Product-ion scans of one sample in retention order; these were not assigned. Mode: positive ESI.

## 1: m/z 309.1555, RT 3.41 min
m/z | rel_int
105.041 | 53
125.071 | 64
133.075 | 84
151.090 | 85
231.120 | 103
249.130 | 999
250.133 | 72
291.142 | 376
292.145 | 57
309.155 | 591

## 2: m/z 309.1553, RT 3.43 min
m/z | rel_int
99.015 | 140
99.052 | 109
133.078 | 95
151.087 | 107
153.069 | 111
231.119 | 198
249.131 | 999
250.135 | 100
291.144 | 460
309.155 | 617

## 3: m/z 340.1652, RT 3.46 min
m/z | rel_int
91.024 | 105
93.039 | 999
105.041 | 145
107.056 | 95
119.058 | 193
121.074 | 712
133.075 | 757
151.088 | 396
161.110 | 458
179.122 | 105

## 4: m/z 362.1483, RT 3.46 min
m/z | rel_int
93.039 | 43
156.003 | 65
228.118 | 40
246.131 | 67
247.114 | 662
248.118 | 72
272.147 | 112
316.110 | 56
344.135 | 44
362.148 | 999

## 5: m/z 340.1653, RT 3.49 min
m/z | rel_int
91.023 | 123
93.039 | 999
105.041 | 163
107.055 | 86
119.058 | 270
121.074 | 625
133.075 | 667
134.080 | 112
151.088 | 401
161.110 | 424

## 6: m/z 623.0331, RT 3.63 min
m/z | rel_int
393.966 | 163
413.971 | 111
415.964 | 129
455.983 | 162
475.990 | 164
477.985 | 346
540.004 | 909
541.009 | 82
558.014 | 252
623.032 | 999

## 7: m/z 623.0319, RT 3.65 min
m/z | rel_int
331.943 | 94
393.964 | 164
415.965 | 109
455.982 | 136
475.988 | 139
477.985 | 276
540.004 | 831
541.006 | 95
558.015 | 243
623.032 | 999

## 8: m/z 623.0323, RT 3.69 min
m/z | rel_int
393.962 | 121
413.970 | 113
415.965 | 125
455.981 | 121
475.990 | 160
477.986 | 342
540.003 | 892
541.006 | 116
558.015 | 280
623.031 | 999

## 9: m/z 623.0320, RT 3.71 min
m/z | rel_int
331.943 | 94
393.963 | 142
413.969 | 94
415.968 | 110
455.982 | 162
475.989 | 176
477.984 | 339
540.003 | 814
558.013 | 252
623.031 | 999

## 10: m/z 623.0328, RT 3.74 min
m/z | rel_int
393.962 | 157
413.969 | 107
415.967 | 102
455.982 | 169
475.991 | 165
477.983 | 308
540.003 | 774
541.003 | 113
558.015 | 262
623.032 | 999

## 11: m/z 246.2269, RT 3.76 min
m/z | rel_int
70.032 | 28
84.927 | 12
88.045 | 97
102.061 | 42
106.057 | 81
124.057 | 12
202.195 | 29
228.216 | 174
229.219 | 38
246.226 | 999

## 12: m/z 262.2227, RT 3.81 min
m/z | rel_int
74.027 | 27
88.044 | 205
118.059 | 110
122.056 | 28
182.169 | 27
200.183 | 21
214.198 | 999
215.201 | 137
244.212 | 31
262.222 | 275

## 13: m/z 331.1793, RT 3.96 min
m/z | rel_int
145.041 | 110
157.042 | 87
157.079 | 72
161.073 | 126
171.059 | 223
188.064 | 104
203.088 | 999
204.091 | 97
215.088 | 137
331.178 | 224

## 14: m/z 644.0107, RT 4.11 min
m/z | rel_int
95.030 | 332
139.027 | 73
154.110 | 999
170.107 | 188
198.104 | 650
201.074 | 591
202.079 | 104
245.066 | 738
602.292 | 84
644.012 | 128

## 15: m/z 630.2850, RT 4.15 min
m/z | rel_int
185.077 | 213
277.014 | 172
295.024 | 62
336.091 | 317
337.038 | 127
337.093 | 84
526.270 | 61
586.293 | 999
587.296 | 382
588.295 | 107

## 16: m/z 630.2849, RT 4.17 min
m/z | rel_int
185.078 | 305
277.014 | 266
295.025 | 97
336.090 | 418
337.037 | 122
337.094 | 98
526.271 | 76
586.293 | 999
587.297 | 452
588.295 | 114

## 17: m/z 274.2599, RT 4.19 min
m/z | rel_int
70.031 | 18
88.044 | 64
102.062 | 29
106.057 | 79
212.218 | 10
230.231 | 28
256.248 | 157
257.251 | 24
274.260 | 999

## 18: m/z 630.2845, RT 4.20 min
m/z | rel_int
185.076 | 196
249.016 | 51
277.013 | 246
336.090 | 386
337.039 | 137
337.093 | 61
526.272 | 56
586.293 | 999
587.297 | 372
588.297 | 140

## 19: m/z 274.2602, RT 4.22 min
m/z | rel_int
70.031 | 40
71.054 | 8
88.044 | 124
102.062 | 41
106.057 | 117
212.218 | 12
230.229 | 34
256.248 | 209
257.251 | 22
274.260 | 999

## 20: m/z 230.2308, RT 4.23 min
m/z | rel_int
71.051 | 64
84.926 | 51
98.958 | 32
124.966 | 33
212.219 | 237
213.224 | 32
228.105 | 45
230.231 | 999

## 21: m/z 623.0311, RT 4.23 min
m/z | rel_int
393.963 | 155
413.970 | 102
415.963 | 104
455.981 | 150
475.989 | 164
477.983 | 317
540.004 | 811
541.005 | 113
558.016 | 222
623.032 | 999

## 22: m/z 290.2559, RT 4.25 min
m/z | rel_int
88.044 | 181
118.059 | 83
122.053 | 39
242.232 | 999
243.235 | 132
272.244 | 47
290.256 | 381

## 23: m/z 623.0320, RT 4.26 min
m/z | rel_int
331.944 | 103
393.963 | 191
413.969 | 121
415.966 | 107
455.982 | 135
475.989 | 158
477.985 | 296
540.004 | 803
558.017 | 283
623.032 | 999

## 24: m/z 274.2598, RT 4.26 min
m/z | rel_int
88.046 | 100
102.064 | 40
106.057 | 100
127.082 | 27
133.073 | 27
138.978 | 26
212.221 | 46
256.246 | 184
257.250 | 26
274.260 | 999

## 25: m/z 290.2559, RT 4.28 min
m/z | rel_int
74.027 | 43
81.038 | 47
88.043 | 322
116.042 | 61
118.059 | 117
122.055 | 38
242.232 | 999
243.236 | 198
272.243 | 90
290.254 | 600

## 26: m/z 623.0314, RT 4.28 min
m/z | rel_int
331.942 | 79
393.964 | 142
413.968 | 100
415.967 | 132
455.980 | 118
475.989 | 136
477.984 | 288
540.005 | 759
558.015 | 263
623.032 | 999

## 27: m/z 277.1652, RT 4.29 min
m/z | rel_int
107.021 | 89
117.041 | 116
133.072 | 80
179.087 | 195
191.066 | 85
203.063 | 80
218.091 | 80
235.153 | 114
275.263 | 154
277.163 | 999

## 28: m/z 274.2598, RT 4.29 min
m/z | rel_int
86.027 | 71
88.045 | 38
100.047 | 223
101.048 | 57
118.060 | 62
254.233 | 999
255.236 | 141
256.246 | 158
272.243 | 185
274.259 | 636

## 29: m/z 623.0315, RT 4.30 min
m/z | rel_int
331.943 | 104
393.963 | 200
413.972 | 109
415.963 | 105
455.983 | 171
475.990 | 230
477.985 | 364
540.005 | 851
558.014 | 267
623.031 | 999

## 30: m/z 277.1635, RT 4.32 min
m/z | rel_int
81.035 | 81
95.055 | 114
105.041 | 70
107.055 | 71
149.071 | 59
219.154 | 78
235.153 | 58
257.251 | 60
275.263 | 84
277.163 | 999

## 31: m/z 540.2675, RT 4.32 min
m/z | rel_int
109.035 | 123
110.043 | 251
152.009 | 34
166.025 | 41
228.060 | 35
246.071 | 999
247.075 | 179
436.252 | 123
437.258 | 50
496.276 | 34

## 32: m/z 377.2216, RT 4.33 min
m/z | rel_int
231.124 | 23
299.186 | 125
300.185 | 21
317.198 | 636
318.199 | 96
319.185 | 40
359.213 | 212
360.215 | 66
375.161 | 28
377.221 | 999

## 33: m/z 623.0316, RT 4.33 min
m/z | rel_int
393.961 | 172
413.966 | 87
415.964 | 113
455.980 | 162
475.989 | 164
477.985 | 318
540.003 | 889
541.007 | 103
558.014 | 299
623.031 | 999

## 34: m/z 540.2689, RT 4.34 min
m/z | rel_int
109.034 | 90
110.042 | 321
112.057 | 60
152.009 | 69
218.074 | 60
228.058 | 65
246.072 | 999
247.070 | 199
436.257 | 104
496.281 | 63

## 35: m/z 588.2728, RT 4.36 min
m/z | rel_int
95.030 | 293
111.026 | 113
154.110 | 999
170.106 | 149
198.104 | 705
201.074 | 586
245.067 | 462
301.018 | 106
544.281 | 124
588.269 | 210

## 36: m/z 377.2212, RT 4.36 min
m/z | rel_int
107.058 | 59
109.072 | 37
299.185 | 95
317.196 | 751
318.200 | 72
319.175 | 53
357.196 | 46
359.210 | 327
360.211 | 42
377.222 | 999

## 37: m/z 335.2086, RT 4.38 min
m/z | rel_int
91.021 | 50
93.040 | 64
107.057 | 116
121.074 | 71
133.074 | 97
145.075 | 55
149.108 | 48
277.164 | 98
333.194 | 116
335.207 | 999

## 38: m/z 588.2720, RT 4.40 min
m/z | rel_int
95.029 | 399
154.110 | 999
198.104 | 952
201.073 | 768
245.067 | 837
301.018 | 339
347.173 | 361
528.284 | 242
544.282 | 235
588.276 | 227

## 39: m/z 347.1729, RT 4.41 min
m/z | rel_int
93.039 | 18
107.055 | 16
119.057 | 26
121.075 | 17
149.107 | 14
285.168 | 88
287.149 | 301
288.149 | 37
303.182 | 26
347.173 | 999

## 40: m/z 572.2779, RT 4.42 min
m/z | rel_int
185.077 | 242
249.017 | 78
277.014 | 365
333.078 | 60
336.091 | 521
337.094 | 107
469.210 | 129
528.286 | 999
529.289 | 358
530.288 | 100

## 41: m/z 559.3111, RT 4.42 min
m/z | rel_int
70.031 | 999
112.059 | 751
152.011 | 157
206.062 | 223
248.088 | 387
265.113 | 193
347.171 | 215
455.299 | 218
515.319 | 944
516.323 | 300

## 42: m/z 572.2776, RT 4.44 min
m/z | rel_int
185.077 | 300
249.017 | 88
277.013 | 426
333.080 | 64
336.091 | 538
337.094 | 123
469.213 | 125
528.286 | 999
529.288 | 429
530.292 | 91

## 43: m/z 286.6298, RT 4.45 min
m/z | rel_int
125.998 | 358
127.006 | 826
135.091 | 210
179.014 | 159
185.078 | 999
186.084 | 583
249.017 | 316
277.013 | 493
278.021 | 156
279.027 | 563

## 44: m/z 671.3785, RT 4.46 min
m/z | rel_int
245.068 | 198
287.150 | 106
293.198 | 53
347.128 | 60
347.173 | 999
348.175 | 114
507.164 | 84
523.151 | 73
551.156 | 55
610.226 | 76

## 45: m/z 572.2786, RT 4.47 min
m/z | rel_int
185.077 | 311
220.079 | 111
277.014 | 431
336.090 | 617
337.095 | 108
469.208 | 103
528.287 | 999
529.291 | 403
529.358 | 163
530.290 | 128

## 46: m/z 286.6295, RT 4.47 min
m/z | rel_int
95.055 | 201
119.058 | 164
121.074 | 240
125.998 | 170
127.006 | 711
185.077 | 999
186.083 | 736
249.016 | 400
277.014 | 437
279.028 | 471

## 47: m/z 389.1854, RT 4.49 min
m/z | rel_int
145.077 | 27
173.073 | 16
174.995 | 27
271.151 | 19
311.150 | 53
329.162 | 344
330.165 | 81
371.176 | 81
372.176 | 25
389.185 | 999

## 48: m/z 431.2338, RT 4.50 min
m/z | rel_int
133.075 | 53
220.091 | 32
301.163 | 37
303.145 | 45
309.204 | 42
369.238 | 62
370.240 | 30
371.210 | 273
372.215 | 104
431.235 | 999

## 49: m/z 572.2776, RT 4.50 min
m/z | rel_int
154.111 | 81
185.078 | 366
249.019 | 83
277.014 | 436
336.092 | 533
337.092 | 117
469.214 | 163
528.287 | 999
529.289 | 365
530.291 | 95

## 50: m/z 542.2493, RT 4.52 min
m/z | rel_int
150.031 | 96
151.016 | 84
178.028 | 999
179.032 | 97
180.043 | 37
196.040 | 232
276.012 | 44
332.042 | 99
350.053 | 260
351.056 | 44

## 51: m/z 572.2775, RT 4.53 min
m/z | rel_int
185.076 | 163
249.017 | 90
277.015 | 458
336.090 | 655
337.096 | 143
437.190 | 128
469.210 | 128
528.286 | 999
529.289 | 522
530.286 | 109

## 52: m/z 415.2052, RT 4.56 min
m/z | rel_int
91.023 | 51
107.057 | 73
108.060 | 21
117.042 | 29
119.031 | 24
119.058 | 999
120.063 | 100
133.039 | 26
135.054 | 100
136.057 | 34

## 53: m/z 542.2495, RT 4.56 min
m/z | rel_int
150.032 | 84
151.014 | 70
178.029 | 999
179.031 | 138
180.044 | 55
196.041 | 166
276.013 | 59
332.040 | 74
350.054 | 196
540.272 | 49

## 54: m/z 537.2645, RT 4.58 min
m/z | rel_int
104.077 | 118
146.957 | 159
178.028 | 76
184.052 | 188
335.246 | 105
403.202 | 53
477.240 | 536
478.243 | 159
481.229 | 127
537.265 | 999

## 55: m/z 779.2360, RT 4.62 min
m/z | rel_int
184.052 | 257
439.033 | 128
485.046 | 243
486.054 | 142
511.025 | 999
512.025 | 263
529.037 | 673
530.040 | 211
761.220 | 130
779.235 | 467

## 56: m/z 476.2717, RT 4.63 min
m/z | rel_int
84.049 | 412
128.045 | 438
154.026 | 283
220.079 | 999
221.083 | 286
306.266 | 164
335.245 | 287
336.248 | 116
412.274 | 219
456.272 | 142

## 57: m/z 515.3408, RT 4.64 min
m/z | rel_int
86.063 | 62
104.078 | 234
124.974 | 35
146.958 | 83
184.052 | 999
185.055 | 36
220.046 | 32
311.246 | 80
457.226 | 44
500.307 | 52

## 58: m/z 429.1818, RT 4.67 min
m/z | rel_int
81.038 | 173
93.039 | 206
109.071 | 163
119.060 | 168
121.074 | 283
135.091 | 551
147.092 | 175
203.157 | 286
369.156 | 441
429.183 | 999

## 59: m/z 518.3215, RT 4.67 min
m/z | rel_int
81.037 | 34
95.055 | 77
104.077 | 33
109.074 | 34
123.089 | 44
184.053 | 130
263.223 | 52
337.263 | 999
338.267 | 114
350.260 | 53

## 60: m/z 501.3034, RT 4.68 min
m/z | rel_int
70.031 | 999
71.035 | 43
112.059 | 482
152.010 | 70
178.065 | 147
206.062 | 283
248.088 | 253
265.115 | 206
457.312 | 402
458.313 | 152

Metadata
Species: Chroogomphus vinicolor
Instrument: impact HD
Material: mushroom fruiting body tissue
Extract: methanol
Setting: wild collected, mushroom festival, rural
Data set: Mount Pisgah Mushrooms 2019 Samples
Keywords: Mushrooms, Mount Pisgah
